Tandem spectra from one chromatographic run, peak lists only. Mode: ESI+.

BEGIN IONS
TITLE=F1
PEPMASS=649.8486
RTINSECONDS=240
391.225 999
226.102 891
359.163 885
212.086 594
616.346 578
217.117 371
414.220 370
294.168 359
363.230 352
437.205 313
70.033 284
392.227 279
455.235 277
198.105 262
454.731 236
570.264 236
472.245 233
86.067 229
END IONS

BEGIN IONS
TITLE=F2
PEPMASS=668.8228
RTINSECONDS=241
668.822 999
654.824 74
660.313 36
661.825 35
660.819 32
661.316 31
655.328 29
659.816 27
353.223 24
622.026 19
598.290 18
662.336 17
666.378 15
612.304 15
656.842 13
245.116 12
646.312 12
490.234 12
END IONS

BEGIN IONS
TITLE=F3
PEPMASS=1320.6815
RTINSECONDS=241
1320.681 999
1300.719 125
1299.697 92
134.980 44
668.827 44
558.313 33
426.187 26
391.228 25
174.979 22
136.052 21
175.012 21
1282.660 20
1300.579 19
END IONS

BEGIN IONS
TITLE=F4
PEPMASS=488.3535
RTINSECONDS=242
236.133 999
488.354 849
470.342 314
471.348 106
237.137 105
144.078 51
END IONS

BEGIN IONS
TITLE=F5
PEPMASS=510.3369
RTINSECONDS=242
423.266 999
424.269 258
510.339 162
407.270 141
451.262 115
236.133 83
408.273 62
452.262 59
421.252 51
END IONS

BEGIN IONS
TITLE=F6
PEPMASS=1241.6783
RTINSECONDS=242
1241.679 999
851.449 129
616.347 87
391.227 82
1213.689 81
852.448 46
1214.697 40
617.346 35
827.453 31
626.321 28
853.455 27
437.208 24
426.199 23
1224.652 23
1225.658 20
226.104 19
627.339 17
834.412 17
END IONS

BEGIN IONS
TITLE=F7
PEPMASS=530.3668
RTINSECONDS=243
236.133 999
514.370 300
512.354 137
237.137 109
530.365 75
515.375 67
430.274 59
494.342 53
496.360 52
144.079 42
END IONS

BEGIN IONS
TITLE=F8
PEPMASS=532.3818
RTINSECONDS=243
236.134 999
532.382 843
514.372 226
512.356 131
237.136 128
530.365 66
494.344 65
515.374 63
430.274 62
184.054 58
496.359 53
390.241 52
144.079 48
END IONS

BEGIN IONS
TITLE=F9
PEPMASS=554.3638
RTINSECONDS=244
467.294 999
465.277 707
495.290 389
468.297 338
451.298 213
493.273 193
554.366 188
449.282 166
466.279 155
496.292 131
552.348 125
452.301 88
END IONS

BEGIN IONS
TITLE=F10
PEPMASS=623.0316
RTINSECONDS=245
623.032 999
540.005 867
477.985 284
558.015 257
393.963 170
475.991 168
455.984 137
413.972 133
415.966 109
541.007 93
457.979 73
351.953 72
331.944 71
289.931 45
478.983 41
287.935 39
559.017 37
END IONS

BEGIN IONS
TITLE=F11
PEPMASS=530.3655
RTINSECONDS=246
236.133 999
512.355 299
390.244 285
530.365 260
528.348 253
510.342 204
237.137 175
447.270 138
513.361 121
494.345 107
527.335 94
144.079 84
391.246 60
372.229 53
495.354 48
514.365 44
511.342 42
END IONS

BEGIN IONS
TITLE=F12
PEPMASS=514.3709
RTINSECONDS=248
236.134 999
514.370 489
496.359 152
237.137 123
497.363 53
144.079 42
END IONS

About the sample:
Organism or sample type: Cortinarius alboviolaceus
Mass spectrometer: impact HD
Material: mushroom fruiting body tissue
Extract: methanol
Setting: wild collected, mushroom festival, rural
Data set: Mount Pisgah Mushrooms 2019 Samples
